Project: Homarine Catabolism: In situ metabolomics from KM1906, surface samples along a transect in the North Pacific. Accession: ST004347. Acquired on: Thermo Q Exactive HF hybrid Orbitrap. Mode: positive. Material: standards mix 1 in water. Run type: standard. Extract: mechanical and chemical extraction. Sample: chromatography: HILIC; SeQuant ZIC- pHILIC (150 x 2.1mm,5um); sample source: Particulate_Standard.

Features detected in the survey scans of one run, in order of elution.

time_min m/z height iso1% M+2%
18.05 397.972 2.4e4 - -
18.06 142.123 3.4e4 - -
18.06 172.153 3.2e4 - -
18.06 145.028 3.0e4 - -
18.06 151.097 2.7e4 - -
18.08 84.064 3.9e4 - -
18.08 353.981 2.9e4 - -
18.08 350.017 2.6e4 - -
18.08 234.134 2.4e4 - -
18.09 141.114 3.7e4 - -
18.09 190.050 3.5e4 - -
18.09 229.199 3.2e4 - -
18.09 179.054 2.7e4 - -
18.11 336.326 3.4e4 - -
18.11 196.961 2.8e4 - -
18.11 89.060 2.6e4 - -
18.12 139.123 3.3e4 - -
18.12 175.990 2.4e4 - -
18.14 93.022 1.1e5 - -
18.14 438.999 3.7e4 - -
18.14 105.074 3.5e4 - -
18.14 180.073 3.0e4 - -
18.14 171.138 2.8e4 - -
18.14 159.975 2.4e4 - -
18.15 188.924 2.5e4 - -
18.15 151.112 2.4e4 - -
18.17 271.275 5.1e4 - -
18.17 140.067 3.8e4 - -
18.17 416.979 3.7e4 - -
18.17 201.001 2.8e4 - -
18.17 98.978 2.7e4 - -
18.17 139.112 2.5e4 - -
18.17 647.885 2.4e4 - -
18.18 353.936 3.6e4 - -
18.18 239.964 3.5e4 - -
18.18 272.970 3.3e4 - -
18.18 544.940 3.2e4 - -
18.18 199.054 3.1e4 - -
18.18 247.961 3.1e4 - -
18.18 110.060 2.5e4 - -
18.20 83.039 3.7e4 - -
18.20 197.995 3.2e4 - -
18.20 107.086 2.7e4 - -
18.20 198.186 2.5e4 - -
18.21 84.081 6.3e4 - -
18.23 101.108 2.7e4 - -
18.23 73.077 2.4e4 - -
18.24 215.019 3.5e4 - -
18.24 243.017 3.0e4 - -
18.24 128.107 2.4e4 - -
18.26 290.269 3.6e4 - -
18.27 260.009 3.9e4 - -
18.27 262.050 3.9e4 - -
18.27 102.128 3.6e4 - -
18.27 329.965 3.4e4 - -
18.27 105.074 3.1e4 - -
18.29 104.050 2.9e4 - -
18.29 125.091 2.6e4 - -
18.30 90.526 8.4e4 - -
18.30 212.165 3.1e4 - -
18.30 217.006 3.1e4 - -
18.30 172.153 2.4e4 - -
18.32 228.019 2.9e4 - -
18.33 239.964 2.9e4 - -
18.35 142.048 5.0e4 - -
18.35 218.003 3.1e4 - -
18.35 234.186 2.4e4 - -
18.36 327.001 3.2e4 - -
18.38 227.241 3.9e4 - -
18.38 181.123 2.4e4 - -
18.39 227.024 2.5e4 - -
18.41 267.977 3.8e4 - -
18.41 175.990 3.6e4 - -
18.41 191.957 3.1e4 - -
18.41 159.008 2.9e4 - -
18.41 397.972 2.8e4 - -
18.41 191.164 2.7e4 - -
18.42 340.083 3.3e4 - -
18.42 208.967 2.6e4 - -
18.42 151.112 2.5e4 - -
18.44 178.023 3.0e4 - -
18.44 122.687 2.5e4 - -
18.44 98.978 2.4e4 - -
18.48 424.895 3.9e4 - -
18.48 187.126 2.5e4 - -
18.50 337.899 1.0e5 - -
18.50 400.896 9.6e4 - -
18.50 158.093 5.0e4 - -
18.50 130.098 4.3e4 - -
18.50 144.031 3.4e4 - -
18.50 99.988 2.9e4 - -
18.50 239.964 2.5e4 - -
18.50 106.038 2.4e4 - -
18.51 167.107 3.8e4 - -
18.51 104.050 3.2e4 - -
18.51 523.896 2.7e4 - -
18.54 91.030 3.4e4 - -
18.54 171.138 2.9e4 - -
18.54 83.039 2.5e4 - -
18.54 144.139 2.5e4 - -
18.56 95.061 9.1e4 - -
18.56 120.056 7.2e4 - -
18.56 69.045 6.4e4 - -
18.56 84.056 4.1e4 - -
18.56 135.102 3.3e4 - -
18.56 107.061 3.0e4 - -
18.56 73.066 2.9e4 - -
18.56 86.097 2.8e4 - -
18.57 85.052 7.4e4 - -
18.57 137.057 6.6e4 - -
18.57 159.022 6.5e4 - -
18.57 238.115 6.4e4 - -
18.57 96.056 5.7e4 - -
18.57 127.073 5.3e4 - -
18.57 101.071 4.8e4 - -
18.57 113.046 4.7e4 - -
18.57 383.869 3.6e4 - -
18.57 199.054 3.4e4 - -
18.57 100.087 3.1e4 - -
18.57 360.181 3.1e4 - -
18.57 138.066 2.7e4 - -
18.57 108.057 2.6e4 - -
18.59 97.040 9.0e4 - -
18.59 96.045 7.9e4 - -
18.59 113.071 4.4e4 - -
18.59 274.274 3.8e4 - -
18.59 85.077 3.7e4 - -
18.59 454.961 3.5e4 - -
18.59 219.990 3.4e4 - -
18.59 272.970 3.2e4 - -
18.59 272.143 3.2e4 - -
18.59 81.521 3.1e4 - -
18.59 123.117 3.1e4 - -
18.59 230.140 2.7e4 - -
18.60 101.060 2.5e4 - -
18.62 77.039 6.7e4 - -
18.62 343.296 3.7e4 - -
18.62 97.077 3.5e4 - -
18.62 217.006 3.4e4 - -
18.62 302.998 3.3e4 - -
18.62 219.109 2.9e4 - -
18.62 234.134 2.8e4 - -
18.62 241.155 2.7e4 - -
18.63 213.078 4.2e4 - -
18.63 262.050 4.0e4 - -
18.63 115.123 3.1e4 - -
18.63 544.939 3.0e4 - -
18.63 87.056 2.8e4 - -
18.63 234.186 2.7e4 - -
18.63 153.091 2.6e4 - -
18.63 81.071 2.4e4 - -
18.65 101.028 5.5e4 - -
18.65 176.116 5.3e4 - -
18.65 228.233 4.2e4 - -
18.65 499.952 3.8e4 - -
18.65 105.034 3.6e4 - -
18.65 98.978 3.3e4 - -
18.65 191.958 3.0e4 - -
18.66 271.275 3.7e4 - -
18.66 239.964 3.2e4 - -
18.66 98.990 3.0e4 - -
18.66 211.062 2.9e4 - -
18.68 212.165 2.6e4 - -
18.70 102.092 1.1e5 - -
18.70 110.060 3.0e4 - -
18.71 261.006 4.4e4 - -
18.71 171.138 3.8e4 - -
18.71 439.995 3.1e4 - -
18.71 290.269 2.8e4 - -
18.71 73.077 2.4e4 - -
18.71 242.996 2.4e4 - -
18.73 116.071 6.7e4 - -
18.73 353.936 4.0e4 - -
18.73 183.033 3.4e4 - -
18.73 497.919 3.0e4 - -
18.73 397.972 2.5e4 - -
18.74 144.139 4.0e4 - -
18.74 81.521 3.2e4 - -
18.74 254.999 3.2e4 - -
18.74 142.123 2.9e4 - -
18.76 230.085 4.1e4 - -
18.76 89.060 2.8e4 - -
18.76 105.074 2.8e4 - -
18.76 230.065 2.5e4 - -
18.77 227.241 5.0e4 - -
18.77 126.066 3.0e4 - -
18.77 84.064 2.7e4 - -
18.77 394.007 2.7e4 - -
18.77 198.185 2.6e4 - -
18.80 398.969 2.9e4 - -
18.80 228.019 2.8e4 - -
18.82 312.041 2.7e4 - -
18.83 106.038 2.8e4 - -
18.83 229.199 2.7e4 - -
18.85 496.918 5.6e4 43 -
18.85 99.067 3.8e4 - -
18.85 142.996 3.5e4 - -
18.85 336.326 3.4e4 - -
18.86 83.039 4.6e4 - -
18.86 230.140 3.0e4 - -
